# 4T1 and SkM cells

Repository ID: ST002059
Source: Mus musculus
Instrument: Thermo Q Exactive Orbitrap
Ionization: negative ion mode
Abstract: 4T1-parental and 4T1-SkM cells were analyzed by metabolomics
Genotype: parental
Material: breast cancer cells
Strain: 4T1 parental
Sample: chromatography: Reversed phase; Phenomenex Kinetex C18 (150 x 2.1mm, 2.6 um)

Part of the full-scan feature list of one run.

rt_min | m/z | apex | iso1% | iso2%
0.73 | 588.898 | 6.9e5 | 12 | 3
0.73 | 670.901 | 4.3e5 | 13 | 7
0.73 | 482.913 | 2.3e5 | - | -
0.73 | 414.925 | 2.2e5 | - | -
0.73 | 738.889 | 2.1e5 | - | -
0.73 | 618.888 | 1.7e5 | - | -
0.73 | 458.889 | 1.2e5 | - | -
0.73 | 248.960 | 7.7e6 | 4 | 2
0.73 | 316.948 | 6.0e6 | 6 | 2
0.73 | 180.972 | 4.2e6 | 4 | 2
0.73 | 452.923 | 2.0e6 | 7 | 3
0.73 | 510.882 | 4.7e5 | 8 | 31
0.73 | 656.886 | 3.2e5 | 12 | 17
0.73 | 578.869 | 3.1e5 | - | -
0.73 | 536.885 | 2.7e5 | 12 | -
0.73 | 604.872 | 2.1e5 | - | -
0.73 | 646.857 | 1.9e5 | 24 | 34
0.73 | 724.874 | 1.6e5 | - | -
0.73 | 580.866 | 1.2e5 | - | -
0.73 | 672.860 | 1.2e5 | - | -
0.73 | 714.845 | 1.1e5 | 28 | 46
0.74 | 332.922 | 5.1e5 | 5 | -
0.74 | 400.909 | 4.3e5 | 6 | -
0.74 | 468.897 | 4.3e5 | 9 | 7
0.74 | 264.935 | 3.7e5 | - | -
0.74 | 246.945 | 3.5e5 | - | -
0.74 | 156.974 | 2.8e5 | - | -
0.74 | 314.933 | 2.6e5 | - | -
0.74 | 322.893 | 1.8e5 | - | -
0.74 | 458.868 | 1.6e5 | - | -
0.74 | 390.881 | 1.5e5 | - | -
0.74 | 526.855 | 1.5e5 | - | -
0.74 | 594.844 | 1.2e5 | - | -
0.75 | 128.958 | 4.2e5 | - | -
0.75 | 115.919 | 1.1e5 | - | -
0.76 | 174.955 | 5.1e6 | 3 | -
0.76 | 132.867 | 1.5e6 | - | -
0.76 | 158.978 | 1.1e6 | 10 | 15
0.76 | 242.944 | 1.0e6 | - | -
0.76 | 188.971 | 9.2e5 | - | -
0.76 | 193.926 | 7.7e5 | - | -
0.76 | 192.928 | 7.6e5 | - | -
0.76 | 149.936 | 5.6e5 | - | -
0.76 | 164.926 | 5.2e5 | - | -
0.76 | 146.922 | 4.8e5 | - | -
0.76 | 146.960 | 4.7e5 | - | -
0.76 | 261.914 | 4.1e5 | 9 | -
0.76 | 226.966 | 3.7e5 | - | -
0.76 | 397.889 | 3.2e5 | - | -
0.76 | 260.916 | 3.2e5 | - | -
0.76 | 328.904 | 3.0e5 | - | -
0.76 | 194.924 | 2.9e5 | - | -
0.76 | 378.919 | 2.8e5 | - | -
0.76 | 329.902 | 2.7e5 | - | -
0.76 | 147.920 | 2.1e5 | - | -
0.76 | 387.861 | 2.1e5 | - | -
0.76 | 172.993 | 2.0e5 | - | -
0.76 | 294.954 | 1.8e5 | - | -
0.76 | 148.918 | 1.8e5 | - | -
0.76 | 130.983 | 1.8e5 | - | -
0.76 | 150.982 | 1.7e5 | - | -
0.76 | 160.938 | 1.6e5 | - | -
0.76 | 166.923 | 1.6e5 | - | -
0.76 | 319.873 | 1.6e5 | - | -
0.76 | 232.915 | 1.4e5 | - | -
0.76 | 251.885 | 1.3e5 | - | -
0.76 | 330.899 | 1.3e5 | - | -
0.76 | 386.863 | 1.2e5 | - | -
0.76 | 148.949 | 1.2e5 | - | -
0.76 | 318.875 | 1.1e5 | - | -
0.76 | 300.902 | 1.1e5 | - | -
0.77 | 91.002 | 6.6e5 | - | -
0.77 | 207.931 | 4.3e5 | - | -
0.77 | 190.928 | 2.9e5 | - | -
0.77 | 160.841 | 2.5e5 | - | -
0.77 | 162.838 | 2.4e5 | - | -
0.77 | 125.872 | 2.1e5 | - | -
0.77 | 136.893 | 2.0e5 | - | -
0.77 | 178.977 | 2.0e5 | - | -
0.77 | 183.897 | 1.8e5 | - | -
0.77 | 179.936 | 1.5e5 | - | -
0.77 | 182.899 | 1.4e5 | - | -
0.77 | 90.932 | 1.1e5 | - | -
0.77 | 129.878 | 1.1e5 | - | -
0.77 | 68.013 | 4.0e5 | - | -
0.77 | 88.003 | 3.2e5 | - | -
0.77 | 133.013 | 3.2e5 | - | -
0.77 | 75.007 | 2.9e5 | - | -
0.77 | 84.008 | 1.9e5 | - | -
0.77 | 72.992 | 1.7e5 | - | -
0.77 | 200.965 | 1.7e5 | - | -
0.77 | 100.003 | 1.6e5 | - | -
0.77 | 99.019 | 1.4e5 | - | -
0.77 | 115.039 | 1.1e5 | - | -
0.78 | 89.023 | 2.1e7 | 3 | 1
0.78 | 128.034 | 6.1e6 | 5 | -
0.78 | 306.077 | 4.5e6 | 11 | 4
0.78 | 157.011 | 2.4e6 | 4 | -
0.78 | 146.982 | 1.5e6 | - | -
0.78 | 117.018 | 1.2e6 | - | -
0.78 | 328.059 | 1.2e6 | 8 | -
0.78 | 201.037 | 1.0e6 | - | -
0.78 | 224.999 | 8.1e5 | - | -
0.78 | 68.994 | 6.6e5 | - | -
0.78 | 196.022 | 6.1e5 | - | -
0.78 | 148.979 | 4.2e5 | - | -
0.78 | 185.993 | 3.6e5 | - | -
0.78 | 338.067 | 3.1e5 | - | -
0.78 | 187.041 | 3.1e5 | - | -
0.78 | 106.040 | 2.5e5 | - | -
0.78 | 292.987 | 2.4e5 | - | -
0.78 | 116.070 | 2.3e5 | - | -
0.78 | 87.007 | 2.1e5 | - | -
0.78 | 208.983 | 2.1e5 | - | -
0.78 | 129.055 | 1.9e5 | - | -
0.78 | 396.046 | 1.8e5 | - | -
0.78 | 386.017 | 1.6e5 | - | -
0.78 | 565.048 | 1.4e5 | 21 | -
0.78 | 187.990 | 1.3e5 | - | -
0.78 | 282.958 | 1.3e5 | - | -
0.78 | 115.002 | 1.3e5 | - | -
0.78 | 191.947 | 1.3e5 | - | -
0.78 | 96.959 | 2.8e6 | - | -
0.78 | 154.918 | 2.1e5 | - | -
0.78 | 186.929 | 2.0e5 | - | -
0.78 | 164.947 | 1.7e5 | - | -
0.78 | 98.955 | 1.2e5 | - | -
0.80 | 92.927 | 8.0e5 | - | -
0.80 | 94.924 | 5.3e5 | - | -
0.80 | 163.839 | 1.4e5 | - | -
0.80 | 165.836 | 1.3e5 | - | -
0.80 | 136.893 | 1.2e5 | - | -
0.82 | 154.927 | 6.0e5 | - | -
0.82 | 156.924 | 2.0e5 | - | -
0.82 | 216.928 | 1.2e5 | - | -
0.83 | 137.034 | 6.3e5 | 6 | -
0.87 | 346.056 | 4.2e5 | 9 | -
0.87 | 662.102 | 1.7e5 | - | -
0.89 | 111.019 | 7.9e5 | - | -
0.90 | 137.034 | 2.8e6 | - | -
0.90 | 243.062 | 1.5e6 | - | -
0.90 | 150.041 | 8.5e5 | - | -
0.90 | 289.068 | 5.9e5 | - | -
0.90 | 203.018 | 2.9e5 | - | -
0.90 | 181.069 | 1.1e5 | - | -
0.91 | 130.086 | 3.7e6 | 6 | -
0.91 | 141.016 | 5.8e5 | 4 | -
0.91 | 198.074 | 4.0e5 | 7 | -
0.91 | 221.958 | 2.3e5 | 6 | -
0.91 | 234.976 | 2.1e5 | 5 | 34
0.91 | 207.942 | 2.0e5 | - | -
0.91 | 235.973 | 2.0e5 | 6 | -
0.91 | 177.967 | 1.7e5 | - | -
0.91 | 220.960 | 1.7e5 | - | -
0.91 | 163.952 | 1.4e5 | - | -
0.98 | 218.103 | 2.6e5 | - | -
0.98 | 382.550 | 1.3e5 | 6 | -
0.99 | 267.073 | 3.6e6 | 11 | 1
0.99 | 335.061 | 3.5e5 | 12 | -
0.99 | 303.050 | 1.8e5 | 10 | 31
1.01 | 282.084 | 6.0e5 | 10 | -
1.14 | 134.893 | 3.2e5 | - | -
1.27 | 164.071 | 2.2e6 | 9 | -
1.27 | 232.059 | 1.4e5 | 12 | -
1.32 | 121.028 | 6.2e5 | 7 | -
1.32 | 85.003 | 1.1e5 | - | -
1.44 | 137.023 | 3.6e5 | 8 | -
1.55 | 94.979 | 1.2e5 | - | -
1.57 | 187.097 | 1.2e5 | 9 | -
1.57 | 136.050 | 1.2e5 | - | -
1.58 | 84.989 | 1.2e5 | - | -
1.64 | 115.050 | 1.9e5 | 5 | -
1.65 | 98.023 | 2.6e5 | 4 | -
1.65 | 113.034 | 2.5e5 | 4 | -
1.67 | 92.024 | 1.5e5 | - | -
1.67 | 74.023 | 1.2e5 | - | -
1.68 | 83.024 | 1.1e6 | - | -
1.68 | 97.039 | 1.8e5 | 4 | -
1.68 | 86.023 | 1.2e5 | 4 | -
1.70 | 134.046 | 1.8e5 | - | -
1.70 | 109.039 | 2.0e5 | 5 | -
1.70 | 187.097 | 1.1e5 | - | -
1.71 | 203.082 | 1.3e6 | 11 | -
1.71 | 106.040 | 6.3e5 | 5 | -
1.72 | 207.012 | 2.0e5 | - | -
1.73 | 168.988 | 5.0e6 | 3 | -
1.73 | 212.979 | 2.8e6 | - | -
1.73 | 233.076 | 3.5e5 | - | -
1.73 | 353.049 | 2.3e5 | - | -
1.73 | 183.004 | 2.0e5 | - | -
1.73 | 261.134 | 1.4e5 | - | -
1.73 | 201.113 | 1.4e5 | 13 | -
1.73 | 157.122 | 1.3e5 | - | -
1.74 | 157.086 | 3.1e5 | 8 | 6
1.74 | 159.102 | 1.3e5 | 9 | -
1.76 | 214.144 | 7.4e5 | - | -
1.76 | 215.128 | 1.7e5 | - | -
1.76 | 248.080 | 1.1e6 | 27 | -
1.76 | 211.097 | 1.6e5 | - | -
1.77 | 173.117 | 2.2e5 | 10 | -
